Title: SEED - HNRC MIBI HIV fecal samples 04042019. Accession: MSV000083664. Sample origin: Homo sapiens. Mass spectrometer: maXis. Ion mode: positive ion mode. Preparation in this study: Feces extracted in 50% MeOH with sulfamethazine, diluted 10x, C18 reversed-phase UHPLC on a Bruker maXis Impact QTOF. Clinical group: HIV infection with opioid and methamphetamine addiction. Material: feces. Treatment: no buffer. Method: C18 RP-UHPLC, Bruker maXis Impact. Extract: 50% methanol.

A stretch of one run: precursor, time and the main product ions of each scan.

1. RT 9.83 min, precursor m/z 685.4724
287.1999 9, 371.2412 10, 395.2309 4, 413.2418 27, 414.2435 12, 429.3291 4, 443.2447 7, 515.3751 7, 516.3755 4, 540.4384 7, 541.4476 5, 564.5056 4, 655.4675 75, 656.4716 28, 657.4737 4, 683.4556 5, 685.4749 100

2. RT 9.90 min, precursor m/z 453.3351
80.9493 2, 184.8882 3, 187.0365 100, 188.0406 16, 189.0436 2, 453.3321 14

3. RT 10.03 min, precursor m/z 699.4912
287.1982 10, 355.0706 9, 385.2501 7, 409.2525 7, 414.2998 18, 415.3119 12, 427.2566 19, 443.3410 12, 457.2619 9, 458.2624 7, 554.4550 8, 578.5067 19, 579.5302 10, 669.4789 44, 670.4825 15, 697.4575 12, 697.7980 9, 699.4880 100

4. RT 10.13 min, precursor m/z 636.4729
147.1176 10, 161.1353 10, 215.1785 6, 355.2615 6, 357.2797 54, 358.2821 11, 471.3453 14, 578.5123 100, 579.5104 29, 580.5326 7, 633.4171 5

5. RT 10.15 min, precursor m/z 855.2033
149.0453 3, 223.0691 5, 267.0000 5, 299.0669 3, 341.0168 5, 342.0206 4, 355.0710 13, 356.0707 12, 357.0699 12, 358.0652 6, 359.0331 4, 360.0247 3, 361.0239 4, 371.1075 7, 372.1021 5, 373.0995 7, 445.1229 3, 855.2072 100

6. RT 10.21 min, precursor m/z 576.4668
242.8489 4, 334.2355 13, 574.4905 5, 576.4610 100

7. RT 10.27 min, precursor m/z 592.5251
132.9869 5, 218.9224 6, 301.2347 7, 309.3218 6, 457.2795 6, 457.3623 97, 458.3672 16, 589.4194 6, 589.5590 7, 592.5284 100

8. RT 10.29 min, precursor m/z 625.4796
125.9916 1, 269.9391 1, 331.9520 1, 393.9707 4, 413.9763 3, 415.9768 2, 455.9879 3, 457.3626 4, 457.9801 1, 458.3680 1, 475.9937 4, 477.9883 6, 540.0084 14, 541.0113 3, 558.0171 4, 622.0294 100, 623.0347 23, 625.4780 8

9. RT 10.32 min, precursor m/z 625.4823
289.9435 2, 331.9532 2, 373.9627 1, 393.9719 4, 395.9663 1, 413.9796 3, 415.9745 2, 455.9894 2, 475.9952 3, 477.9911 5, 478.9987 1, 540.0067 13, 541.0065 3, 558.0179 5, 622.0303 100, 623.0327 31, 625.4799 8

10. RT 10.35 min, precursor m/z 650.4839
80.9490 4, 267.1342 3, 324.1982 3, 457.3629 3, 485.3530 6, 592.5250 100, 593.5302 33, 594.5320 12, 608.4252 17, 609.4250 10, 615.4354 2, 617.4526 8, 618.4476 4, 647.3688 3, 647.4349 5, 648.1058 4, 648.4415 10, 648.7714 3

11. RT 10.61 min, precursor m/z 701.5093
226.9533 4, 356.0715 4, 419.2560 4, 698.9843 3, 699.4738 4, 701.5101 100

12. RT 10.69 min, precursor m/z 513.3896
90.9778 7, 147.0389 100, 148.0437 6, 158.9638 7, 256.2636 15, 283.2603 8, 411.3209 8, 412.3257 6, 513.3870 69

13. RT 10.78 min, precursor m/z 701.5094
299.0602 2, 327.2325 2, 355.0666 1, 419.2538 28, 420.2566 7, 701.5082 100

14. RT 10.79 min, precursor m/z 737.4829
80.9477 12, 82.9451 6, 419.2540 10, 420.2587 3, 675.4977 11, 676.4981 10, 677.4984 4, 679.5300 15, 680.5276 9, 681.5407 5, 701.5109 100, 702.5120 49, 703.5132 10, 704.5103 2, 734.4709 4, 735.4545 5, 737.4830 7

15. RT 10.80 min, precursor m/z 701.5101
285.0145 2, 299.0658 2, 327.2278 4, 355.0680 2, 419.2560 36, 420.2570 9, 421.2574 2, 563.5168 2, 699.4286 2, 701.5073 100

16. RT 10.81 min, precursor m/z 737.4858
80.9481 15, 82.9439 9, 419.2507 10, 420.2619 5, 615.7466 4, 675.4914 23, 676.5005 16, 677.5087 6, 679.5276 24, 680.5311 16, 701.5080 100, 702.5118 59, 703.5139 17, 704.5272 4, 734.4550 3, 735.4339 6, 735.4857 4, 737.4828 11

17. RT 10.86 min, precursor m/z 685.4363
685.4355 100

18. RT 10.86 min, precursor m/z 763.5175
101.0709 100, 102.0738 7, 419.2591 3, 420.2576 3, 607.3846 2, 680.5205 2, 701.5090 28, 702.5143 24, 703.5269 5, 743.5004 2, 760.4702 7, 761.4711 5

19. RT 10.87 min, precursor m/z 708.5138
439.2013 6, 495.2653 75, 496.2700 38, 551.3284 100, 552.3356 37, 553.3365 7, 607.3159 8, 607.3955 95, 608.3937 54, 663.4517 65, 664.4567 36, 665.4608 8, 706.1485 74, 706.4825 79, 706.8179 81, 708.5200 7

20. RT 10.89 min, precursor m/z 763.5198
59.0629 2, 98.0697 3, 101.0712 100, 102.0735 6, 226.9491 2, 419.2566 5, 701.5050 16, 702.5118 12, 703.5129 4, 743.2433 2, 760.4818 3, 761.4675 3

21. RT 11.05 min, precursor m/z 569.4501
90.9761 4, 158.9618 6, 226.9509 6, 569.4501 100

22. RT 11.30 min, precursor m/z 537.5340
132.9872 1, 254.2495 2, 271.2778 1, 281.2971 18, 282.2796 100, 283.2839 19, 284.2856 3, 299.3056 22, 300.3113 5, 310.3131 1, 535.5089 1, 537.5362 3

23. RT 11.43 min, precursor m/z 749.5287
325.2178 2, 419.2593 15, 420.2500 4, 683.5049 6, 684.5068 4, 703.4183 2, 703.5241 100, 704.5287 39, 705.5300 7, 745.8378 2, 746.5064 11, 746.7606 7, 746.9993 9, 747.2543 4

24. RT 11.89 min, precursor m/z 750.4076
90.9754 3, 216.9208 3, 709.3824 100, 710.3873 39, 711.3802 68, 712.3860 20, 713.3926 4, 747.2575 3, 747.5173 5

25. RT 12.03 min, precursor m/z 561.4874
90.9769 8, 158.9627 8, 327.3458 3, 559.1323 4, 559.3865 7, 559.5163 100, 561.4875 30
